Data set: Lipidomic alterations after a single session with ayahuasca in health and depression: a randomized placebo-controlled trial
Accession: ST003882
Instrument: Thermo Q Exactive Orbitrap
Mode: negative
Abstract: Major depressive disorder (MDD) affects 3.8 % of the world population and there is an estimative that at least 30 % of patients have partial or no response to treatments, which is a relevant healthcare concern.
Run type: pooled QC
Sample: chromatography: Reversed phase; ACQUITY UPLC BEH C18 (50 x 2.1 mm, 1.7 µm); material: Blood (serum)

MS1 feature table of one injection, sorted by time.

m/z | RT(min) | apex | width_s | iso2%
345.1554 | 6.80 | 8.4e4 | 18 | -
215.1652 | 6.80 | 7.7e4 | 10 | -
512.8379 | 6.80 | 7.2e4 | 7 | -
221.0665 | 6.80 | 6.4e4 | 10 | -
188.0104 | 6.81 | 8.0e4 | 6 | -
375.1661 | 6.82 | 7.0e4 | 8 | -
415.2334 | 6.82 | 6.9e4 | 19 | -
213.1134 | 6.85 | 8.1e4 | 48 | -
378.9850 | 6.85 | 8.1e4 | 38 | -
218.9633 | 6.85 | 7.2e4 | 30 | -
451.8752 | 6.85 | 7.0e4 | 22 | -
197.0203 | 6.85 | 6.9e4 | 19 | -
387.1657 | 6.85 | 6.6e4 | 5 | -
225.1133 | 6.86 | 9.1e4 | 24 | -
301.1656 | 6.86 | 8.2e4 | 16 | -
344.9989 | 6.86 | 7.9e4 | 18 | -
225.1494 | 6.86 | 7.9e4 | 7 | -
259.1189 | 6.86 | 6.8e4 | 38 | -
202.0292 | 6.87 | 2.5e5 | 8 | -
146.9602 | 6.87 | 1.3e5 | 18 | -
209.0043 | 6.87 | 7.2e4 | 7 | -
435.8608 | 6.87 | 7.1e4 | 5 | -
341.1964 | 6.87 | 6.9e4 | 13 | -
375.2025 | 6.87 | 6.4e4 | 22 | -
163.0401 | 6.88 | 1.0e5 | 31 | -
396.9828 | 6.88 | 8.5e4 | 35 | -
111.0199 | 6.88 | 8.2e4 | 21 | -
372.8655 | 6.88 | 8.0e4 | 12 | -
231.0872 | 6.88 | 7.5e4 | 30 | -
319.0337 | 6.90 | 7.7e4 | 7 | -
361.0118 | 6.90 | 7.6e4 | 35 | -
280.2363 | 6.90 | 7.5e4 | 7 | -
142.9750 | 6.90 | 6.4e4 | 10 | -
141.0111 | 6.91 | 2.4e5 | 21 | -
412.8737 | 6.91 | 6.6e4 | 21 | -
412.9503 | 6.91 | 6.4e4 | 10 | -
216.9198 | 6.92 | 1.2e5 | 7 | -
301.0777 | 6.92 | 7.8e4 | 19 | -
275.0263 | 6.92 | 7.8e4 | 36 | -
141.0626 | 6.93 | 1.1e5 | 10 | -
